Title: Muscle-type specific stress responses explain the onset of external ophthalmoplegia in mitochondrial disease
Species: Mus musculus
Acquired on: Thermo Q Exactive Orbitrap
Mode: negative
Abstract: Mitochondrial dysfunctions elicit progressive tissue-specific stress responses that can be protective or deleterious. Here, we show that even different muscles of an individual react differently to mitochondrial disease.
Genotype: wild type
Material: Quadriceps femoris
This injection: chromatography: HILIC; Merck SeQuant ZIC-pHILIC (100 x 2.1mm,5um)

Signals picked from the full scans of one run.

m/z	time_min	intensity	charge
295.030	10.17	5.3e5	-
168.018	10.19	3.1e6	-
101.025	10.19	8.9e5	-
316.035	10.19	3.8e5	-
230.019	10.21	1.8e6	-
71.014	10.21	1.1e6	-
113.025	10.21	6.3e5	-
300.040	10.21	5.3e5	-
118.051	10.21	3.1e5	-
431.092	10.23	5.4e6	1
308.033	10.23	2.2e6	-
270.077	10.23	1.2e6	-
276.131	10.23	8.0e5	-
127.051	10.25	2.5e6	-
314.088	10.25	1.8e6	-
325.126	10.25	1.7e6	-
128.035	10.25	1.4e6	-
174.017	10.25	1.0e6	-
469.048	10.25	1.0e6	-
108.013	10.25	9.1e5	-
146.059	10.25	6.3e5	-
475.102	10.25	4.2e5	-
129.020	10.25	3.5e5	-
125.036	10.25	3.5e5	-
152.535	10.26	4.6e6	2
183.018	10.26	3.3e6	-
245.018	10.26	1.7e6	-
161.046	10.26	9.2e5	-
329.087	10.26	7.6e5	-
72.970	10.26	6.3e5	-
103.041	10.26	3.5e5	-
114.056	10.26	3.1e5	-
344.033	10.28	4.3e6	1
272.089	10.28	6.9e5	-
613.163	10.28	6.6e5	-
173.009	10.28	4.0e5	-
131.046	10.30	6.0e6	-
324.094	10.30	5.3e5	-
157.124	10.30	5.0e5	-
113.036	10.30	4.3e5	-
118.958	10.30	4.0e5	-
238.985	10.30	4.0e5	-
139.976	10.32	3.6e6	-
160.950	10.32	2.5e6	-
263.009	10.32	1.1e6	-
131.001	10.32	9.3e5	-
195.051	10.32	8.6e5	-
169.002	10.32	5.0e5	-
141.974	10.32	2.9e5	-
116.960	10.34	4.5e6	-
255.110	10.34	1.6e6	-
145.051	10.34	1.1e6	-
188.057	10.34	3.3e5	-
97.984	10.34	3.2e5	-
119.002	10.34	3.1e5	-
231.062	10.34	2.6e5	-
95.986	10.36	2.6e6	-
146.046	10.36	2.5e6	-
198.906	10.36	7.6e5	-
239.115	10.36	5.0e5	-
236.861	10.36	2.9e5	-
75.009	10.38	3.5e5	-
110.986	10.42	2.4e6	-
244.059	10.42	6.5e5	-
286.060	10.42	5.7e5	-
89.002	10.42	3.5e5	-
263.055	10.44	4.5e6	-
184.002	10.44	2.0e6	-
350.115	10.44	1.4e6	-
410.109	10.44	9.4e5	-
78.959	10.44	8.8e5	-
96.970	10.44	6.4e5	-
61.057	10.44	4.9e5	-
60.981	10.46	3.0e6	-
102.057	10.46	5.8e5	-
265.053	10.46	4.1e5	-
128.036	10.48	2.2e6	-
337.092	10.48	6.2e5	-
62.013	10.48	4.0e5	-
59.014	10.50	3.1e6	-
154.062	10.50	2.2e6	-
489.162	10.50	2.1e6	1
372.153	10.50	1.6e6	-
715.272	10.50	5.4e5	-
181.110	10.52	1.4e6	-
325.056	10.52	7.5e5	-
110.072	10.52	4.8e5	-
59.997	10.52	4.6e5	-
225.088	10.54	1.7e6	-
440.155	10.54	5.5e5	-
56.276	10.54	3.7e5	-
265.310	10.54	2.4e5	-
226.097	10.55	3.0e6	-
91.022	10.55	3.7e5	-
85.030	10.55	2.9e5	-
214.049	10.57	1.7e6	-
175.061	10.57	6.4e5	-
264.059	10.57	6.2e5	-
114.056	10.57	3.9e5	-
103.041	10.61	3.1e5	-
166.054	10.63	4.4e5	-
62.013	10.63	3.9e5	-
72.970	10.63	3.5e5	-
132.030	10.65	2.4e6	-
104.036	10.67	6.2e6	-
74.025	10.67	3.0e6	-
160.062	10.67	3.4e5	-
130.051	10.69	7.1e5	-
567.217	10.69	3.8e5	-
60.981	10.71	3.0e6	-
94.981	10.71	1.2e6	-
87.009	10.71	7.2e5	-
89.047	10.71	3.4e5	-
74.025	10.73	7.7e6	-
173.010	10.73	4.7e5	-
131.035	10.75	2.4e6	-
474.147	10.75	1.5e6	-
117.020	10.75	1.2e6	-
169.986	10.75	3.9e5	-
115.040	10.75	3.5e5	-
115.004	10.75	3.1e5	-
487.100	10.77	1.6e6	-
191.020	10.79	1.7e6	-
71.014	10.79	4.1e5	-
423.091	10.81	1.3e6	-
216.099	10.81	8.5e5	-
513.123	10.83	1.1e6	-
78.959	10.83	9.1e5	-
209.030	10.83	7.5e5	-
252.988	10.83	7.1e5	-
174.089	10.85	8.0e6	1
131.083	10.85	3.0e6	-
143.035	10.85	7.9e5	-
343.020	10.85	6.5e5	-
162.957	10.85	5.8e5	-
516.205	10.85	4.9e5	-
180.060	10.85	2.5e5	-
571.129	10.87	7.8e5	-
224.024	10.87	7.6e5	-
211.001	10.88	5.2e5	-
342.113	10.90	1.3e6	-
606.075	10.90	7.2e5	-
60.010	10.90	6.2e5	-
300.049	10.90	4.8e5	-
134.047	10.90	3.8e5	-
162.049	10.92	6.3e5	-
313.045	10.92	5.5e5	-
323.029	10.94	6.8e6	1
166.029	10.94	1.4e6	-
665.146	10.94	3.9e5	-
179.056	10.96	2.6e6	-
221.067	10.96	2.1e6	-
281.088	10.96	9.3e5	-
119.035	10.96	2.8e5	-
161.046	10.98	8.1e6	-
60.980	10.98	4.6e6	-
147.030	10.98	3.2e6	-
683.229	10.98	5.9e5	-
101.025	11.00	1.3e6	-
113.025	11.00	3.6e5	-
228.028	11.04	4.8e5	-
59.997	11.04	4.2e5	-
384.996	11.06	6.2e5	-
85.030	11.06	2.5e5	-
689.160	11.08	2.1e6	1
73.030	11.08	1.1e6	-
129.020	11.10	2.7e6	-
103.041	11.10	4.6e5	-
426.022	11.12	2.1e6	-
495.077	11.12	7.8e5	-
80.965	11.12	6.6e5	-
75.009	11.12	3.6e5	-
101.061	11.12	3.4e5	-
77.346	11.14	5.2e5	-
135.031	11.16	2.4e6	-
77.235	11.16	2.2e6	-
86.762	11.16	3.9e5	-
115.907	11.16	3.3e5	-
267.074	11.18	6.2e6	1
78.959	11.18	3.1e6	-
96.970	11.18	1.9e6	-
77.234	11.18	9.0e5	-
64.120	11.18	4.4e5	-
62.013	11.18	4.0e5	-
577.060	11.20	8.3e6	1
459.031	11.20	2.7e6	1
173.515	11.20	1.3e6	-
138.980	11.20	5.3e5	-
239.035	11.21	5.3e5	-
177.041	11.21	3.2e5	-
350.048	11.23	5.5e5	-
228.028	11.27	3.6e5	-
140.012	11.29	1.6e6	-
384.996	11.31	4.5e5	-
124.007	11.33	4.2e5	-
503.162	11.35	3.2e6	1
145.014	11.35	2.0e6	-
322.045	11.35	1.6e6	-
154.062	11.35	1.1e6	-
341.109	11.35	6.5e5	-
